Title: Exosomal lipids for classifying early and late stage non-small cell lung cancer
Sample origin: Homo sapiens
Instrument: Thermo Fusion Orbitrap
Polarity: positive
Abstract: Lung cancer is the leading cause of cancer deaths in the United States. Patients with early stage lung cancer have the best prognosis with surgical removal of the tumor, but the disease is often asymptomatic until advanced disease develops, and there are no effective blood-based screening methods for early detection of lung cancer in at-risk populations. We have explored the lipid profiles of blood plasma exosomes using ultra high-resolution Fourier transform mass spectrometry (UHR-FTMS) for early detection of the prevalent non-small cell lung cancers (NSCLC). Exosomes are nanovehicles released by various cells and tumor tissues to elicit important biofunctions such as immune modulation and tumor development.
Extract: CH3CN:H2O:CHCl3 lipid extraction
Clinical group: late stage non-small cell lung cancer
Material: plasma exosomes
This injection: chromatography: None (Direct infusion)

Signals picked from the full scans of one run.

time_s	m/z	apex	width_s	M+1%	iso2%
52	338.342	1.5e7	22	-	-
52	903.833	6.1e4	75	-	-
52	258.170	5.7e4	65	-	-
52	910.791	4.9e4	32	-	-
58	881.757	5.1e5	48	-	-
58	388.355	6.1e4	59	-	-
58	1220.094	5.8e4	43	-	-
63	567.892	8.2e4	70	-	-
63	640.833	8.0e4	48	-	-
63	437.186	6.7e4	135	-	-
63	828.809	6.7e4	32	-	-
68	822.754	4.9e5	70	-	-
68	686.418	9.3e4	38	-	-
68	739.650	5.6e4	27	-	-
74	897.730	3.4e5	27	-	-
74	631.449	7.3e4	108	-	-
74	608.877	5.9e4	54	-	-
74	246.206	4.6e4	32	-	-
90	338.342	1.6e7	86	-	-
90	713.632	7.7e4	178	-	-
90	194.147	6.5e4	43	-	-
90	759.637	4.8e4	43	-	-
95	897.731	4.4e5	167	-	-
95	919.715	1.2e5	178	-	-
95	925.761	7.1e4	43	-	-
101	446.888	1.2e5	81	-	-
101	242.925	1.1e5	124	-	-
101	748.856	1.1e5	135	-	-
101	582.863	9.2e4	108	-	-
101	650.850	8.5e4	65	-	-
101	298.186	6.8e4	81	-	-
106	518.317	1.3e5	129	-	-
106	580.354	1.1e5	92	-	-
106	424.282	9.5e4	183	-	-
106	282.191	9.4e4	140	-	-
106	402.233	8.5e4	124	-	-
106	514.875	8.4e4	92	-	-
106	301.141	5.4e4	70	-	-
111	388.254	4.7e6	124	-	-
111	432.280	3.6e6	124	19	-
111	344.228	3.5e6	129	16	-
111	300.202	1.8e6	124	-	-
111	327.201	1.5e6	113	15	-
111	376.298	1.2e6	183	23	7
111	371.228	9.2e5	97	17	-
111	283.175	6.5e5	102	14	-
111	239.149	5.4e5	140	11	-
111	701.410	5.0e5	151	45	13
111	895.715	4.1e5	188	-	-
111	472.275	3.1e5	124	23	-
111	560.328	2.9e5	124	-	-
111	871.715	2.5e5	188	-	-
111	428.249	2.4e5	129	21	-
111	921.731	2.0e5	183	-	-
111	923.746	2.0e5	113	-	-
111	430.265	1.9e5	118	-	-
111	374.238	1.6e5	124	-	-
111	711.548	1.2e5	188	62	-
111	492.301	1.0e5	108	-	-
111	342.212	9.4e4	97	-	-
111	459.280	8.5e4	113	-	-
111	1215.747	7.6e4	226	-	-
111	534.312	7.0e4	102	-	-
111	578.338	6.9e4	108	-	-
111	270.155	6.7e4	92	-	-
111	340.197	6.7e4	59	-	-
111	729.591	5.2e4	113	-	-
111	485.290	5.0e4	65	-	-
111	622.365	4.7e4	48	-	-
117	822.482	3.2e5	215	52	-
117	516.302	3.0e5	124	30	-
117	604.354	1.9e5	124	31	-
117	869.700	1.9e5	188	57	-
117	386.238	1.8e5	113	-	-
117	893.699	1.7e5	183	-	-
117	474.291	1.6e5	129	-	-
117	565.362	1.5e5	129	-	-
117	853.804	1.2e5	59	-	-
117	648.380	1.1e5	124	-	-
117	536.328	8.9e4	97	-	-
117	689.563	8.4e4	140	-	-
117	446.296	8.3e4	129	-	-
117	696.607	7.7e4	178	-	-
117	367.196	6.8e4	75	-	-
117	606.370	6.2e4	75	-	-
117	900.750	5.5e4	81	-	-
117	217.180	5.1e4	81	-	-
117	411.223	4.2e4	54	-	-
122	256.175	3.5e5	140	-	-
122	358.207	9.5e4	113	-	-
122	402.270	8.5e4	113	-	-
122	446.260	8.4e4	124	-	-
122	624.380	6.8e4	75	-	-
128	476.307	2.2e6	129	21	-
128	520.333	1.1e6	124	22	-
128	389.257	8.7e5	124	8	-
128	415.254	2.7e5	92	-	-
128	898.734	2.5e5	183	-	-
128	896.718	2.5e5	183	-	-
128	301.205	2.1e5	102	-	-
128	462.291	1.9e5	92	-	-
128	314.181	1.8e5	113	-	-
128	418.265	1.8e5	113	-	-
128	384.223	1.3e5	129	-	-
128	652.412	1.0e5	135	-	-
128	562.343	8.6e4	129	-	-
128	550.343	8.6e4	102	-	-
128	434.287	8.4e4	70	-	-
128	867.684	8.4e4	199	-	-
128	330.212	8.2e4	124	-	-
128	448.275	8.0e4	81	-	-
128	390.258	7.7e4	124	-	-
128	920.718	7.6e4	151	-	-
128	925.762	7.2e4	81	-	-
128	490.322	7.0e4	81	-	-
128	490.286	7.0e4	113	-	-
128	1216.750	6.2e4	183	-	-
128	796.621	5.2e4	59	-	-
128	194.147	5.1e4	97	-	-
133	687.548	4.5e5	188	49	-
133	608.385	2.1e5	140	30	-
133	922.734	1.3e5	183	-	-
133	353.209	1.1e5	140	-	-
133	204.957	5.7e4	48	-	-
138	346.232	5.5e4	70	-	-
144	924.750	1.3e5	183	-	-
144	506.317	1.2e5	124	-	-
144	434.285	7.0e4	113	-	-
144	561.331	6.8e4	108	-	-
144	217.084	6.3e4	32	-	-
149	822.754	4.4e5	38	-	-
149	905.836	2.7e5	48	-	-
149	796.739	1.8e5	54	-	-
149	872.719	1.6e5	145	-	-
149	894.703	1.1e5	183	-	-
149	899.745	9.7e4	135	-	-
149	845.700	6.5e4	108	-	-
149	1002.795	5.7e4	86	-	-
149	801.684	5.6e4	221	-	-
149	401.262	4.5e4	65	-	-
155	564.359	5.8e5	135	-	-
155	761.588	5.8e5	38	-	-
155	841.668	7.8e4	102	-	-
155	843.684	7.8e4	108	-	-
155	899.737	7.6e4	140	-	-
155	692.406	6.1e4	97	-	-
160	848.770	1.5e6	188	-	-
160	764.574	7.2e4	97	-	-
165	744.590	7.4e4	210	-	-
165	927.820	6.6e4	264	-	-
171	544.894	2.0e5	102	-	-
171	612.882	1.9e5	129	-	-
171	408.919	1.7e5	113	-	-
171	476.907	1.7e5	97	-	-
171	680.869	1.6e5	113	-	-
171	272.944	8.6e4	124	-	-
171	288.922	7.6e4	129	-	-
171	340.932	6.8e4	108	-	-
176	529.462	1.4e5	59	-	-
176	441.788	6.7e4	258	-	-
176	221.154	6.3e4	97	-	-
181	193.122	7.7e4	86	-	-
181	578.514	5.7e4	22	-	-
181	760.219	4.2e4	43	-	-
187	853.804	1.5e5	54	-	-
187	923.746	1.5e5	97	-	-
187	445.288	6.7e4	86	-	-
187	701.559	6.3e4	210	-	-
187	768.554	6.1e4	194	-	-
192	338.342	1.7e7	43	-	-
192	761.588	5.8e5	162	-	-
192	822.754	4.9e5	81	-	-
192	354.337	2.0e5	48	-	-
192	302.269	6.9e4	183	-	-
192	352.321	6.4e4	102	-	-
192	739.650	5.8e4	275	-	-
192	812.672	4.6e4	70	-	-
192	312.290	4.5e4	59	-	-
192	932.864	4.5e4	32	-	-
192	319.300	4.3e4	48	-	-
198	511.328	7.0e4	54	-	-
198	284.295	5.7e4	242	-	-
198	258.170	5.7e4	70	-	-
198	217.180	5.4e4	65	-	-
198	865.805	4.9e4	167	-	-
198	732.609	4.7e4	97	-	-
203	881.757	4.0e5	86	-	-
203	788.672	5.3e4	38	-	-
203	551.632	5.1e4	70	-	-
214	692.634	5.8e4	248	-	-
219	909.787	8.1e4	32	-	-
219	300.700	5.1e4	70	-	-
219	485.290	5.0e4	188	-	-
219	881.836	4.7e4	27	-	-
225	803.559	5.6e4	81	-	-
230	338.342	1.7e7	118	-	-
230	301.141	7.0e4	70	-	-
230	433.331	5.7e4	108	-	-
230	644.625	5.6e4	167	-	-
230	759.587	4.8e4	32	-	-
230	315.309	3.8e4	48	-	-
235	497.343	7.1e4	269	-	-
235	686.418	6.2e4	135	-	-
235	674.569	6.0e4	113	-	-
235	760.219	4.9e4	54	-	-
235	889.805	4.8e4	43	-	-
235	828.713	4.7e4	38	-	-
235	770.606	4.5e4	32	-	-
235	200.201	4.5e4	81	-	-
235	611.184	4.3e4	86	-	-
241	429.089	6.3e4	312	-	-
241	901.725	5.8e4	27	-	-
241	767.695	4.7e4	75	-	-
251	272.944	5.1e4	113	-	-
257	338.345	5.4e4	38	-	-
257	469.329	5.1e4	108	-	-
257	764.834	4.6e4	32	-	-
262	877.805	2.2e6	140	-	-
262	340.348	4.4e5	162	-	-
262	796.739	1.8e5	92	-	-
262	853.805	1.7e5	242	-	-
262	354.337	1.3e5	43	-	-
262	759.638	7.6e4	393	-	-
262	1002.795	7.0e4	140	-	-
262	735.573	6.5e4	199	-	-
262	303.305	5.5e4	178	-	-
262	185.117	5.2e4	140	-	-
262	740.676	5.2e4	86	-	-
262	652.412	5.0e4	43	-	-
262	284.258	4.6e4	38	-	-
268	769.711	5.4e4	108	-	-
268	425.215	5.2e4	54	-	-
268	551.381	5.1e4	59	-	-
268	769.593	4.8e4	59	-	-
268	268.191	4.4e4	32	-	-
273	748.857	6.4e4	113	-	-
278	894.755	4.7e4	97	-	-
284	905.836	3.2e5	43	-	-
284	796.621	6.3e4	172	-	-
284	788.672	6.2e4	151	-	-
284	852.713	5.7e4	43	-	-
284	854.808	5.3e4	102	-	-
289	776.599	7.8e4	328	-	-
289	652.588	6.8e4	221	-	-
289	1193.076	6.8e4	86	-	-
289	489.314	6.3e4	145	-	-
289	919.715	5.9e4	92	-	-
289	636.556	5.7e4	118	-	-
289	881.836	5.3e4	65	-	-
295	631.449	6.3e4	75	-	-
295	903.833	6.0e4	140	-	-
295	299.306	6.0e4	108	-	-
295	511.328	5.8e4	124	-	-
295	301.141	5.3e4	32	-	-
295	594.601	5.1e4	102	-	-
295	319.300	4.6e4	48	-	-
295	537.572	4.5e4	70	-	-
295	745.643	4.3e4	38	-	-
295	928.833	4.1e4	38	-	-
295	889.805	3.9e4	54	-	-
300	194.147	5.6e4	199	-	-
300	799.679	4.4e4	92	-	-
305	905.836	3.1e5	27	-	-
305	503.325	7.4e4	167	-	-
305	909.787	7.3e4	75	-	-
305	274.274	6.5e4	205	-	-
305	410.472	6.3e4	75	-	-
305	611.184	6.1e4	124	-	-
305	744.590	5.8e4	32	-	-
305	433.331	5.4e4	75	-	-
305	891.820	5.3e4	129	-	-
305	732.610	5.3e4	54	-	-
305	246.206	5.1e4	135	-	-
305	301.205	5.0e4	97	-	-
305	437.193	4.8e4	48	-	-
305	537.169	4.5e4	48	-	-
305	770.606	4.1e4	43	-	-
311	828.713	5.6e4	188	-	-
332	428.249	8.8e4	75	-	-
332	648.380	6.8e4	81	-	-
332	564.447	6.6e4	70	-	-
338	641.149	6.2e4	81	-	-
338	828.809	5.0e4	54	-	-
338	777.123	4.5e4	32	-	-
343	216.923	8.6e4	54	-	-
343	640.833	7.4e4	102	-	-
343	472.902	7.3e4	54	-	-
343	651.866	6.3e4	54	-	-
343	635.879	5.7e4	54	-	-
343	573.161	5.7e4	54	-	-
343	356.909	5.6e4	54	-	-
348	560.872	1.6e5	75	-	-
348	288.922	8.9e4	302	-	-
348	515.891	7.9e4	75	-	-
348	447.904	7.4e4	81	-	-
348	499.905	6.8e4	54	-	-
348	583.879	6.6e4	129	-	-
348	694.832	5.8e4	54	-	-
348	669.180	5.2e4	54	-	-
348	906.826	4.6e4	70	-	-
354	465.218	5.3e4	38	-	-
354	302.269	4.9e4	65	-	-
354	1217.075	4.4e4	65	-	-
365	338.342	1.6e7	59	-	-
365	761.588	5.2e5	86	-	-
365	822.754	5.0e5	129	-	-
365	905.836	3.1e5	113	-	-
365	909.786	7.2e4	54	-	-
365	881.836	6.8e4	97	-	-
365	469.329	6.0e4	97	-	-
365	441.788	5.9e4	48	-	-
365	533.341	5.3e4	43	-	-
365	606.546	5.1e4	43	-	-
365	744.590	5.0e4	81	-	-
365	203.107	5.0e4	70	-	-
365	1010.924	4.6e4	102	-	-
365	319.300	4.5e4	27	-	-
365	686.200	4.4e4	75	-	-
370	207.174	5.8e4	124	-	-
370	437.193	5.7e4	43	-	-
370	441.298	5.7e4	97	-	-
370	447.117	5.5e4	237	-	-
370	764.574	4.8e4	38	-	-
370	467.301	4.7e4	151	-	-
375	167.070	8.1e4	151	-	-
375	928.833	5.5e4	43	-	-
375	835.604	3.7e4	54	-	-
391	368.883	5.3e4	59	-	-
391	356.909	4.2e4	38	-	-
391	227.164	4.1e4	54	-	-
397	708.820	6.4e4	48	-	-
397	664.887	5.2e4	32	-	-
397	505.174	4.5e4	32	-	-
397	474.940	4.2e4	32	-	-
402	492.884	1.5e5	81	-	-
402	635.879	7.8e4	65	-	-
402	431.917	6.6e4	59	-	-
402	719.854	6.1e4	54	-	-
402	764.834	5.4e4	54	-	-
402	901.725	5.1e4	65	-	-
402	460.924	5.0e4	32	-	-
402	596.899	4.5e4	32	-	-
408	573.161	6.2e4	124	-	-
408	694.832	5.6e4	118	-	-
408	828.809	4.6e4	59	-	-
418	601.193	4.9e4	59	-	-
418	404.915	4.0e4	38	-	-
424	338.342	1.3e7	16	-	-
429	729.591	4.4e4	27	-	-
435	909.787	8.5e4	92	-	-
435	200.201	4.6e4	48	-	-
435	251.164	4.2e4	54	-	-
440	338.342	1.6e7	70	-	-
440	773.588	5.7e4	22	-	-
440	194.126	5.6e4	70	-	-
440	274.274	5.5e4	151	-	-
440	1217.076	5.3e4	81	-	-
440	185.117	5.3e4	81	-	-
440	433.331	5.3e4	70	-	-
440	489.315	5.0e4	59	-	-
440	203.107	4.7e4	65	-	-
445	852.713	5.7e4	226	-	-
445	903.833	5.4e4	167	-	-
445	217.180	4.9e4	156	-	-
451	1219.927	7.6e4	27	-	-
451	258.170	6.0e4	86	-	-
451	271.154	5.7e4	43	-	-
451	1017.968	5.7e4	48	-	-
451	537.572	5.4e4	38	-	-
451	759.587	5.4e4	43	-	-
451	683.490	5.3e4	48	-	-
451	227.164	4.9e4	22	-	-
456	341.361	4.5e4	113	-	-
472	855.741	3.1e5	27	-	-
472	302.269	4.9e4	59	-	-
478	447.904	1.1e5	118	-	-
478	668.870	7.0e4	48	-	-
478	708.820	5.7e4	48	-	-
478	828.809	5.3e4	38	-	-
483	788.672	5.6e4	108	-	-
488	777.123	5.5e4	113	-	-
494	173.450	1.4e5	178	-	-
499	338.342	1.6e7	27	-	-
499	1193.076	5.2e4	194	-	-
499	752.559	4.7e4	32	-	-
505	822.754	5.2e5	38	-	-
505	907.772	2.3e5	350	-	-
505	167.070	9.7e4	32	-	-
505	489.315	6.1e4	38	-	-
505	497.343	6.0e4	178	-	-
505	893.699	5.8e4	92	-	-
505	865.805	5.2e4	92	-	-
505	533.341	5.1e4	81	-	-
505	441.298	4.8e4	48	-	-
505	732.610	4.5e4	38	-	-
510	340.348	4.8e5	183	-	-
510	905.836	4.2e5	27	-	-
510	397.390	7.1e4	54	-	-
510	354.337	6.7e4	59	-	-
510	857.748	6.4e4	377	-	-
